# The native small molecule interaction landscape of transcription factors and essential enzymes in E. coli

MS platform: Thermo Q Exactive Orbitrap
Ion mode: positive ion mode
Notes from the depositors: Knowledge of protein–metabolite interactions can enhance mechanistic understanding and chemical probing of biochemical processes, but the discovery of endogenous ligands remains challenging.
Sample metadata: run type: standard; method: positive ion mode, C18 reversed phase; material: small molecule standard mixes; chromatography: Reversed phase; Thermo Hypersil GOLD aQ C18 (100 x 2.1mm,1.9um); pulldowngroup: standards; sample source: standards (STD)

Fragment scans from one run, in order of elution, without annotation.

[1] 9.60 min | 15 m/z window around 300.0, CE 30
Medium (10-30%)	293.1735; 220.8839; 219.8722; 279.2325; 295.1152; 105.0703; 82.9452; 299.2950; 113.0602
Strong (30-70%)	90.9771; 81.0703; 109.1015; 71.0861; 299.0601; 80.9484; 123.1170; 97.1015; 88.0761; 83.0860; 121.1015; 67.0549; 97.0651; 282.2795; 55.0550; 93.0704; 107.0858; 123.0806; 51.9407; 236.8794; 149.0237; 135.1169
Very strong (>70%)	57.0707; 218.8683; 93.0370; 95.0862; 69.0705

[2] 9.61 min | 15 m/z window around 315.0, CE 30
Weak (<10%)	216.8906; 111.1169
Medium (10-30%)	83.0861; 75.0267; 69.0705; 314.2765; 97.1016; 309.3264; 85.1016; 81.0704; 105.0736; 309.2033; 79.0215; 67.0549; 109.1014; 55.0550; 311.0984; 225.0425; 57.0342; 61.0111; 311.3145; 80.9485; 123.1170; 95.0161; 73.0475; 59.0319
Strong (30-70%)	57.0706; 77.0423; 310.3089; 71.0862; 209.1169; 95.0859; 237.1118
Very strong (>70%)	313.2734; 93.0371; 91.0579

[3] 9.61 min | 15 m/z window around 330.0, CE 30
Weak (<10%)	240.1572; 253.1696; 317.1958; 330.2050; 57.0706; 95.0858; 209.1188; 329.2014; 95.0338; 272.1435; 94.0365; 115.0574; 210.1275; 109.1013; 327.0769; 327.2922; 77.0421; 67.0548; 81.0702; 313.2727; 286.1590; 98.9843; 76.0260; 62.9904; 80.9484; 330.3368; 69.0704; 55.0550; 218.8687
Medium (10-30%)	316.1930; 326.2941; 315.1854
Strong (30-70%)	239.1541; 325.2918; 75.0267
Very strong (>70%)	93.0370

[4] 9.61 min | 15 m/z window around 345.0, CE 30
Weak (<10%)	69.0705; 119.0887; 111.1172; 95.0861; 342.3080; 145.1039; 67.0549; 85.1016; 331.3242; 81.0705; 133.1039; 95.0163; 77.0059; 94.0366; 107.0526; 147.1197; 80.9483; 125.1326; 55.0550
Medium (10-30%)	330.3257; 105.0733; 341.3051; 61.0112; 73.0474; 59.0319; 79.0215; 57.0706; 71.0862; 343.3402; 97.1017; 83.0861
Strong (30-70%)	91.0578; 77.0423; 75.0267
Very strong (>70%)	329.3229; 93.0370

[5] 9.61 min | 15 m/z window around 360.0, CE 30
Weak (<10%)	324.2780; 90.9770; 358.3675; 67.0548; 97.1014; 345.3175; 355.3016; 91.0576; 123.1171; 267.2679; 85.1015; 80.9483; 64.9780; 266.9825; 77.0421; 107.0858; 342.3058; 111.1171; 55.0549; 137.1323; 89.0601; 355.0689
Medium (10-30%)	75.0267; 107.0525; 57.0707; 354.2688; 95.0858; 341.3047; 81.0703; 71.0862; 109.1014; 83.0860; 69.0705
Strong (30-70%)	323.2762
Very strong (>70%)	93.0370; 353.2655

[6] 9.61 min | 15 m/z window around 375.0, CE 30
Medium (10-30%)	81.0703; 89.0603; 83.0858; 64.9780; 368.3337; 95.0857; 71.0859; 195.1222; 73.0474; 343.3383; 55.0549; 61.0110; 107.0522; 95.0160; 97.1012; 329.3226; 107.0854; 67.0548; 90.9770; 123.0802; 79.0213; 167.0548; 97.0650; 111.1167; 62.9824; 82.9452; 375.2704
Strong (30-70%)	91.0580; 357.3535; 75.0267; 80.9483; 77.0424; 57.0707; 69.0705; 109.1015
Very strong (>70%)	93.0371

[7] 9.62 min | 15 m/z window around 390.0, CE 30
Weak (<10%)	133.0855; 90.9769; 135.1170; 97.1017; 167.0551; 93.0704; 119.0859; 97.0653; 123.0806; 150.0268; 82.9453; 378.3562; 385.3374; 107.0860; 79.0548
Medium (10-30%)	57.0706; 69.0706; 93.0371; 107.0526; 89.0603; 71.0863; 81.0704; 95.0857; 80.9483; 377.3542; 83.0861; 167.0340; 195.1224; 109.1014; 64.9781; 67.0549; 55.0550; 123.1167; 385.2929
Strong (30-70%)	197.2011
Very strong (>70%)	149.0232

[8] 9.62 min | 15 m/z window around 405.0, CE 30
Medium (10-30%)	57.0706; 81.0704; 69.0705; 195.1226; 71.0862; 83.0859; 89.0602; 75.0267; 91.0576; 117.0732; 97.1014; 107.0857; 90.9773; 123.1170; 147.0656; 85.1014; 123.0803; 82.9455; 77.0423; 401.3470; 167.0555; 169.0346; 67.0549; 121.1013; 55.0550; 93.0699; 133.0858; 59.0611
Strong (30-70%)	400.3506; 93.0370; 109.1015; 95.0860; 64.9781
Very strong (>70%)	399.3496; 107.0526; 80.9484

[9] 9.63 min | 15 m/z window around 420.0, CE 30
Weak (<10%)	83.0860; 82.9455; 123.1171; 415.3393; 253.0429; 67.0549; 413.3266; 75.0266; 123.0804; 59.0611; 155.0190; 121.1009
Medium (10-30%)	93.0371; 185.0295; 239.1486; 171.0139; 89.0602; 69.0705; 95.0861; 133.0856; 90.9772; 127.1482; 121.0287; 120.0892; 413.2658; 64.9780; 109.1014; 81.0705
Strong (30-70%)	71.0862; 149.0232; 85.1017; 57.0706; 237.0793; 107.0527; 80.9484
Very strong (>70%)	119.0857

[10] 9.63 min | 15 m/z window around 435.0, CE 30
Medium (10-30%)	93.0371; 81.0704; 199.0450; 59.0611; 83.0860; 429.3184; 431.3374; 82.9453; 169.0345; 91.0577; 107.0523; 410.3809; 67.0549; 71.0861; 421.3524; 123.1169; 97.1017; 167.0552; 171.0145; 240.1513; 121.1014; 85.1018; 62.9822
Strong (30-70%)	185.0296; 90.9771; 133.0858; 64.9781; 237.0795; 95.0859; 109.1015; 69.0705; 226.9492; 57.0706
Very strong (>70%)	89.0602; 239.1484; 80.9483

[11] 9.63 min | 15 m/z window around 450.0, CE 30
Medium (10-30%)	437.3084; 57.0706; 149.0232; 239.1485; 69.0705; 109.1012; 429.1371; 133.0857; 71.0861; 443.3340; 95.0860; 83.0860; 171.0139; 91.0578; 98.0603; 81.0703; 90.9770; 55.0550; 85.1017; 271.0593; 446.1626; 154.0499; 93.0370; 123.1167; 422.8043; 74.0970; 67.0549; 410.1237; 97.1016
Strong (30-70%)	445.1595; 89.0602; 80.9484; 59.0611; 64.9782; 185.0289
Very strong (>70%)	428.1335

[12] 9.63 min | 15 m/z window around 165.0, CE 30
Weak (<10%)	120.0809; 119.9510; 95.0495; 165.0910; 104.9635; 115.9702; 114.9482; 144.9971
Medium (10-30%)	163.0388; 109.0650; 132.9586; 123.0805; 89.0713; 158.6002; 134.0725; 81.0704; 116.9662; 130.9817; 107.0858; 159.0131; 158.1537; 72.0450; 51.9402; 128.9865; 114.9710; 93.0702; 95.0859; 93.0370; 164.1158; 137.0593; 153.0909; 149.0230; 90.9771
Strong (30-70%)	157.0177; 158.0168
Very strong (>70%)	163.1115
